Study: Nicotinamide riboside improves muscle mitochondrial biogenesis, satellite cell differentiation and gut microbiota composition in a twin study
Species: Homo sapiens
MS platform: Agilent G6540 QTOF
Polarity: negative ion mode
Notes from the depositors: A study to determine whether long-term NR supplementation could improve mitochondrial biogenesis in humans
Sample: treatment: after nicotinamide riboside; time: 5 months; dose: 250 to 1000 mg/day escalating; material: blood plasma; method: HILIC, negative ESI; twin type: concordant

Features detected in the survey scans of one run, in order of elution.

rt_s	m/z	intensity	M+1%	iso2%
5	256.989	9.0e2	-	-
6	438.997	1.1e3	-	-
7	338.999	1.0e3	-	-
7	776.990	7.6e2	-	-
7	465.002	9.0e2	-	-
8	665.004	1.1e3	-	-
8	463.000	1.0e3	-	-
8	661.003	9.5e2	-	-
8	799.009	8.6e2	-	-
8	600.995	1.0e3	-	-
8	403.001	1.0e3	-	-
8	364.994	9.6e2	-	-
8	421.003	9.4e2	-	-
9	298.996	8.2e2	-	-
10	318.994	1.2e3	-	-
10	819.014	8.4e2	-	-
10	883.001	8.3e2	-	-
10	330.994	8.2e2	-	-
11	422.994	1.1e3	-	-
11	492.991	9.9e2	-	-
11	282.998	9.2e2	-	-
11	753.003	8.3e2	-	-
11	668.998	9.9e2	-	-
11	518.993	9.7e2	-	-
11	846.998	9.2e2	-	-
11	690.994	9.1e2	-	-
11	272.996	9.0e2	-	-
11	828.997	8.1e2	-	-
11	321.001	7.9e2	-	-
11	891.000	7.7e2	-	-
11	274.991	7.5e2	-	-
12	855.007	8.0e2	-	-
13	715.000	1.1e3	-	-
13	462.992	8.9e2	-	-
13	761.002	8.6e2	-	-
13	230.987	8.4e2	-	-
13	803.000	8.1e2	-	-
13	757.002	7.7e2	-	-
13	637.003	9.4e2	-	-
13	284.999	8.8e2	-	-
13	805.008	8.6e2	-	-
14	412.991	9.9e2	-	-
14	386.991	9.8e2	-	-
14	302.988	9.7e2	-	-
14	601.006	9.1e2	-	-
14	742.999	8.7e2	-	-
15	558.994	9.6e2	-	-
15	746.998	9.4e2	-	-
15	697.005	9.4e2	-	-
15	786.997	9.3e2	-	-
15	847.011	8.4e2	-	-
15	236.980	7.7e2	-	-
15	837.004	8.7e2	-	-
16	634.992	1.1e3	-	-
16	647.003	1.0e3	-	-
16	639.005	9.6e2	-	-
16	304.995	8.0e2	-	-
16	322.987	7.7e2	-	-
16	448.993	1.0e3	-	-
16	667.000	1.0e3	-	-
16	656.997	9.4e2	-	-
16	529.005	9.2e2	-	-
16	658.992	8.9e2	-	-
16	872.999	7.8e2	-	-
16	889.009	7.8e2	-	-
17	294.986	1.2e3	-	-
17	530.999	9.4e2	-	-
17	595.000	8.6e2	-	-
17	809.010	8.3e2	-	-
17	726.996	8.3e2	-	-
17	798.997	8.2e2	-	-
17	777.000	7.5e2	-	-
17	713.003	7.5e2	-	-
18	283.001	8.7e2	-	-
18	282.983	8.5e2	-	-
18	674.997	9.4e2	-	-
18	793.000	8.1e2	-	-
18	903.013	7.8e2	-	-
19	428.990	1.1e3	-	-
19	673.003	1.0e3	-	-
19	727.007	9.4e2	-	-
19	600.998	9.3e2	-	-
19	953.019	8.4e2	-	-
19	718.997	8.4e2	-	-
19	312.995	9.0e2	-	-
19	334.988	8.9e2	-	-
19	791.012	8.0e2	-	-
19	362.997	7.7e2	-	-
20	544.992	9.6e2	-	-
20	638.994	8.8e2	-	-
21	450.993	9.7e2	-	-
21	614.992	1.0e3	-	-
21	757.015	7.9e2	-	-
21	424.997	7.8e2	-	-
22	701.009	8.4e2	-	-
22	532.989	8.3e2	-	-
22	298.997	8.0e2	-	-
22	474.991	1.1e3	-	-
22	430.993	1.1e3	-	-
22	588.995	9.2e2	-	-
22	598.994	9.0e2	-	-
23	581.004	9.3e2	-	-
24	406.993	9.4e2	-	-
25	426.990	9.7e2	-	-
25	1141.228	8.9e2	-	-
26	682.998	1.1e3	-	-
26	731.007	1.1e3	-	-
26	687.003	1.1e3	-	-
26	804.998	1.0e3	-	-
26	729.004	1.0e3	-	-
26	863.002	9.9e2	-	-
26	711.004	9.9e2	-	-
26	901.008	9.7e2	-	-
26	236.994	9.4e2	-	-
26	747.003	9.3e2	-	-
26	1001.007	8.9e2	-	-
26	925.001	7.6e2	-	-
27	537.003	1.2e3	-	-
27	655.004	1.2e3	-	-
27	446.996	1.1e3	-	-
27	661.004	1.1e3	-	-
27	769.008	1.1e3	-	-
27	725.006	1.1e3	-	-
27	492.999	1.1e3	-	-
27	773.001	1.1e3	-	-
27	254.992	1.0e3	-	-
27	839.011	1.0e3	-	-
27	721.002	1.0e3	-	-
27	803.007	9.8e2	-	-
27	759.010	9.7e2	-	-
27	937.008	9.1e2	-	-
27	845.003	8.8e2	-	-
27	206.992	8.6e2	-	-
27	753.004	8.5e2	-	-
27	270.996	8.4e2	-	-
27	1023.011	8.3e2	-	-
27	855.007	8.1e2	-	-
27	911.004	8.1e2	-	-
27	190.994	7.7e2	-	-
27	342.992	1.2e3	-	-
27	695.004	1.1e3	-	-
27	593.000	1.1e3	-	-
27	787.005	1.1e3	-	-
27	825.005	1.1e3	-	-
27	719.006	1.1e3	-	-
27	314.997	1.0e3	-	-
27	741.005	1.0e3	-	-
27	703.002	1.0e3	-	-
27	224.995	1.0e3	-	-
27	310.997	9.4e2	-	-
27	811.005	9.2e2	-	-
27	861.003	9.1e2	-	-
27	857.012	9.1e2	-	-
27	943.006	8.9e2	-	-
27	873.009	8.8e2	-	-
27	905.014	8.5e2	-	-
27	735.006	8.4e2	-	-
27	993.011	8.4e2	-	-
27	863.010	8.0e2	-	-
28	647.003	1.2e3	-	-
28	591.002	1.2e3	-	-
28	691.001	1.1e3	-	-
28	240.991	1.1e3	-	-
28	474.994	1.1e3	-	-
28	779.006	1.1e3	-	-
28	639.000	1.1e3	-	-
28	781.006	1.1e3	-	-
28	296.996	1.1e3	-	-
28	737.001	1.1e3	-	-
28	761.004	1.1e3	-	-
28	280.987	1.1e3	-	-
28	793.008	1.1e3	-	-
28	723.000	1.0e3	-	-
28	775.008	1.0e3	-	-
28	821.004	9.8e2	-	-
28	815.009	9.8e2	-	-
28	168.989	9.7e2	-	-
28	823.006	9.1e2	-	-
28	895.003	8.9e2	-	-
28	883.014	8.9e2	-	-
28	899.007	8.7e2	-	-
28	875.006	8.5e2	-	-
28	941.011	8.2e2	-	-
28	897.007	8.1e2	-	-
28	965.011	8.0e2	-	-
28	1005.012	7.7e2	-	-
28	817.011	7.5e2	-	-
29	643.002	1.2e3	-	-
29	212.995	1.1e3	-	-
29	688.999	1.1e3	-	-
29	685.003	1.1e3	-	-
29	671.003	1.1e3	-	-
29	791.004	1.0e3	-	-
29	715.003	1.0e3	-	-
29	841.009	9.9e2	-	-
29	869.010	9.8e2	-	-
29	851.006	9.7e2	-	-
29	798.999	9.6e2	-	-
29	969.008	9.1e2	-	-
29	881.007	8.6e2	-	-
29	989.004	8.0e2	-	-
29	929.008	7.7e2	-	-
29	927.011	7.7e2	-	-
29	981.007	7.5e2	-	-
29	378.994	1.2e3	-	-
29	709.005	1.2e3	-	-
29	616.998	1.1e3	-	-
29	837.007	9.3e2	-	-
29	849.009	9.2e2	-	-
29	913.009	8.8e2	-	-
29	891.007	8.1e2	-	-
29	1015.013	8.0e2	-	-
29	951.012	7.8e2	-	-
30	673.003	1.1e3	-	-
30	1053.012	9.5e2	-	-
30	871.010	8.0e2	-	-
30	421.002	1.1e3	-	-
30	805.006	1.0e3	-	-
30	250.994	9.2e2	-	-
30	330.995	8.7e2	-	-
30	847.007	8.2e2	-	-
30	959.010	7.6e2	-	-
30	224.997	7.5e2	-	-
31	643.011	1.1e3	-	-
32	903.005	9.0e2	-	-
32	928.995	7.6e2	-	-
32	454.997	1.1e3	-	-
32	767.001	1.0e3	-	-
32	1043.017	8.7e2	-	-
32	905.002	8.7e2	-	-
33	610.994	9.1e2	-	-
33	735.006	8.8e2	-	-
33	749.005	8.3e2	-	-
33	880.997	7.8e2	-	-
34	298.995	9.3e2	-	-
34	334.989	9.2e2	-	-
34	856.996	8.3e2	-	-
34	785.006	7.9e2	-	-
35	711.001	1.0e3	-	-
35	939.008	7.6e2	-	-
35	877.008	7.6e2	-	-
35	600.996	1.1e3	-	-
35	410.990	8.9e2	-	-
35	398.999	8.3e2	-	-
36	658.998	1.1e3	-	-
36	615.005	9.3e2	-	-
36	593.006	8.8e2	-	-
36	933.011	8.1e2	-	-
37	548.992	1.0e3	-	-
37	256.985	9.5e2	-	-
37	402.992	9.4e2	-	-
37	830.998	7.7e2	-	-
38	853.008	8.4e2	-	-
38	248.999	7.5e2	-	-
38	750.998	8.1e2	-	-
38	815.005	8.0e2	-	-
39	322.998	1.1e3	-	-
39	436.996	1.0e3	-	-
39	526.999	1.0e3	-	-
39	511.002	9.5e2	-	-
39	620.997	9.2e2	-	-
39	753.011	9.2e2	-	-
39	278.990	9.0e2	-	-
39	699.009	8.7e2	-	-
40	438.999	1.2e3	-	-
40	388.999	1.1e3	-	-
40	352.993	1.1e3	-	-
40	242.988	1.1e3	-	-
40	412.993	1.1e3	-	-
40	627.007	1.1e3	-	-
40	687.008	1.0e3	-	-
40	665.000	1.0e3	-	-
40	574.998	9.6e2	-	-
40	310.994	9.2e2	-	-
40	228.992	9.1e2	-	-
40	963.013	8.8e2	-	-
40	715.000	8.8e2	-	-
40	208.985	7.5e2	-	-
40	399.001	1.2e3	-	-
40	499.002	1.2e3	-	-
40	631.003	1.1e3	-	-
40	551.001	1.1e3	-	-
40	655.002	1.0e3	-	-
40	694.997	9.8e2	-	-
40	659.005	9.4e2	-	-
40	704.996	9.3e2	-	-
40	861.002	9.2e2	-	-
40	689.008	8.6e2	-	-
40	577.006	8.4e2	-	-
40	330.993	8.2e2	-	-
41	623.003	1.2e3	-	-
41	608.994	1.1e3	-	-
41	424.993	1.0e3	-	-
41	404.992	1.0e3	-	-
41	675.000	1.0e3	-	-
41	330.999	9.8e2	-	-
41	771.001	9.5e2	-	-
41	737.008	9.0e2	-	-
41	816.567	8.7e2	-	-
41	240.992	8.6e2	-	-
41	727.004	8.2e2	-	-
41	836.994	8.1e2	-	-
41	1586.129	1.1e3	-	-
41	444.996	1.1e3	-	-
41	289.001	1.1e3	-	-
41	367.001	1.1e3	-	-
41	745.005	1.0e3	-	-
41	731.002	9.9e2	-	-
41	280.988	9.9e2	-	-
41	705.003	9.8e2	-	-
41	667.000	9.8e2	-	-
41	640.999	9.8e2	-	-
41	371.000	9.0e2	-	-
41	248.997	8.0e2	-	-
41	781.001	7.8e2	-	-
41	362.987	7.6e2	-	-
41	209.004	7.5e2	-	-
42	474.996	1.1e3	-	-
42	649.003	9.8e2	-	-
42	769.000	9.5e2	-	-
42	320.993	8.2e2	-	-
43	410.996	1.1e3	-	-
43	669.005	1.0e3	-	-
43	254.991	7.7e2	-	-
43	871.008	7.7e2	-	-
43	907.009	7.6e2	-	-
44	322.993	1.0e3	-	-
44	871.550	8.7e2	-	-
44	792.530	8.6e2	-	-
44	759.001	8.5e2	-	-
44	328.998	8.2e2	-	-
44	738.995	7.9e2	-	-
44	595.007	9.9e2	-	-
44	823.010	7.6e2	-	-
44	831.007	7.6e2	-	-
45	426.985	1.1e3	-	-
45	612.999	9.7e2	-	-
45	246.983	8.9e2	-	-
45	286.988	8.8e2	-	-
46	870.548	1.1e3	-	-
46	817.003	9.4e2	-	-
46	386.995	9.3e2	-	-
46	765.006	9.1e2	-	-
46	256.986	8.9e2	-	-
46	316.990	8.0e2	-	-
46	759.012	9.6e2	-	-
46	339.000	9.2e2	-	-
46	611.001	8.4e2	-	-
46	628.999	8.2e2	-	-
47	495.002	1.2e3	-	-
47	437.002	1.1e3	-	-
47	525.001	9.5e2	-	-
47	496.996	9.4e2	-	-
47	342.998	8.4e2	-	-
47	789.003	7.7e2	-	-
47	947.011	7.5e2	-	-
48	373.002	1.1e3	-	-
48	392.994	1.1e3	-	-
48	348.996	9.4e2	-	-
48	520.997	9.2e2	-	-
48	917.007	8.1e2	-	-
48	657.002	8.3e2	-	-
48	256.989	8.2e2	-	-
48	250.994	8.1e2	-	-
48	526.991	7.5e2	-	-
49	701.006	1.0e3	-	-
49	328.990	8.5e2	-	-
49	773.005	7.9e2	-	-
49	462.991	7.8e2	-	-
49	769.010	7.5e2	-	-
49	236.983	1.0e3	-	-
49	446.999	9.4e2	-	-
49	693.000	9.0e2	-	-
49	751.005	8.9e2	-	-
49	402.991	7.6e2	-	-
50	494.994	1.1e3	-	-
50	304.994	1.0e3	-	-
50	428.988	9.2e2	-	-
50	680.996	8.8e2	-	-
50	512.999	8.7e2	-	-
50	550.995	7.9e2	-	-
50	808.996	7.7e2	-	-
50	825.010	7.6e2	-	-
51	634.999	1.1e3	-	-
51	458.990	9.8e2	-	-
51	399.002	9.0e2	-	-
51	763.001	8.8e2	-	-
51	320.999	8.7e2	-	-
51	412.991	8.7e2	-	-
51	714.995	8.1e2	-	-
51	468.991	7.9e2	-	-
51	600.996	1.0e3	-	-
51	618.993	1.0e3	-	-
51	633.004	8.8e2	-	-
51	710.999	8.5e2	-	-
51	298.997	7.9e2	-	-
51	905.005	7.7e2	-	-
52	783.004	1.1e3	-	-
52	338.993	8.9e2	-	-
52	465.001	8.9e2	-	-
